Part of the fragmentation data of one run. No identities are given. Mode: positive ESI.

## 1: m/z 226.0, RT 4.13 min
peaks = [(98.0, 43), (98.9, 36), (112.9, 42), (121.0, 100), (134.9, 46), (139.0, 75), (157.0, 71), (158.0, 48), (166.0, 36), (175.0, 39), (176.0, 36), (176.0, 47), (185.0, 66), (191.9, 44)]

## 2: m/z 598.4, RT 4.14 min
peaks = [(45.8, 52), (60.9, 52), (98.1, 47), (102.1, 53), (113.1, 50), (115.1, 43), (116.1, 54), (145.0, 52), (158.1, 100), (195.1, 46), (239.1, 45), (310.1, 52), (427.2, 50), (436.1, 54)]

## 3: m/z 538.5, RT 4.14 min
peaks = [(138.1, 85), (151.0, 81), (156.1, 86), (246.9, 70), (263.5, 69), (329.5, 70), (339.5, 100), (368.5, 76), (376.5, 96), (405.8, 73), (426.8, 71), (434.9, 80), (451.5, 68), (476.9, 68)]

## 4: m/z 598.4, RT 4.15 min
peaks = [(112.9, 39), (116.1, 43), (153.1, 39), (158.1, 100), (189.8, 46), (271.2, 46), (365.2, 42), (393.1, 38), (452.2, 39), (476.5, 43), (487.8, 39), (531.7, 41), (558.2, 40), (582.3, 42)]

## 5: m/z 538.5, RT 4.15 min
peaks = [(158.1, 57), (187.0, 52), (245.9, 88), (246.5, 66), (287.6, 58), (299.6, 50), (301.5, 50), (312.5, 100), (321.5, 71), (395.5, 50), (405.9, 61), (412.8, 61), (433.9, 59), (496.0, 50)]

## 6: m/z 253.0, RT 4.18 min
peaks = [(82.8, 32), (137.4, 36), (168.9, 34), (182.9, 32), (186.9, 39), (198.9, 67), (199.9, 33), (208.9, 37), (216.9, 75), (218.9, 30), (230.9, 33), (234.9, 100), (240.9, 38), (243.4, 30)]

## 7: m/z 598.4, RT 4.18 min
peaks = [(49.7, 27), (77.4, 24), (132.9, 31), (142.8, 24), (158.1, 100), (171.1, 29), (284.6, 34), (329.1, 24), (364.2, 29), (432.8, 29), (458.8, 26), (488.9, 24), (523.7, 28), (555.3, 25)]

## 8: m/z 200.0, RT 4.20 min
peaks = [(91.2, 44), (96.0, 40), (101.9, 34), (121.0, 37), (121.0, 34), (123.0, 62), (139.0, 100), (141.9, 49), (157.0, 77), (159.0, 73), (160.0, 48), (170.9, 36), (175.0, 66), (177.0, 89)]

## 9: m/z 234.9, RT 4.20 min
peaks = [(70.4, 26), (130.9, 26), (132.9, 26), (152.9, 27), (164.9, 32), (168.9, 44), (174.1, 27), (180.9, 26), (185.3, 30), (186.9, 24), (198.9, 100), (200.9, 43), (216.9, 27), (235.0, 47)]

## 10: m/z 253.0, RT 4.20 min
peaks = [(127.3, 22), (131.3, 20), (175.0, 25), (180.9, 28), (181.9, 19), (191.9, 22), (198.9, 94), (203.9, 22), (208.9, 20), (210.2, 24), (216.9, 39), (235.0, 100), (237.0, 32), (253.0, 21)]

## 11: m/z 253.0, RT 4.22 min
peaks = [(121.0, 18), (176.9, 18), (180.9, 28), (194.9, 17), (198.9, 63), (200.9, 19), (201.7, 17), (208.9, 29), (216.9, 53), (217.9, 26), (234.9, 100), (239.9, 19), (252.9, 33), (253.0, 18)]

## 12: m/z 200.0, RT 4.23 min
peaks = [(70.1, 40), (77.2, 43), (105.0, 38), (121.0, 98), (123.5, 42), (139.0, 78), (151.0, 40), (153.0, 45), (157.0, 56), (159.0, 64), (164.1, 49), (171.0, 45), (177.0, 100), (195.0, 46)]

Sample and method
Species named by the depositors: Actinomyces
Instrument: maXis
Data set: ICBG Stuffs Upload
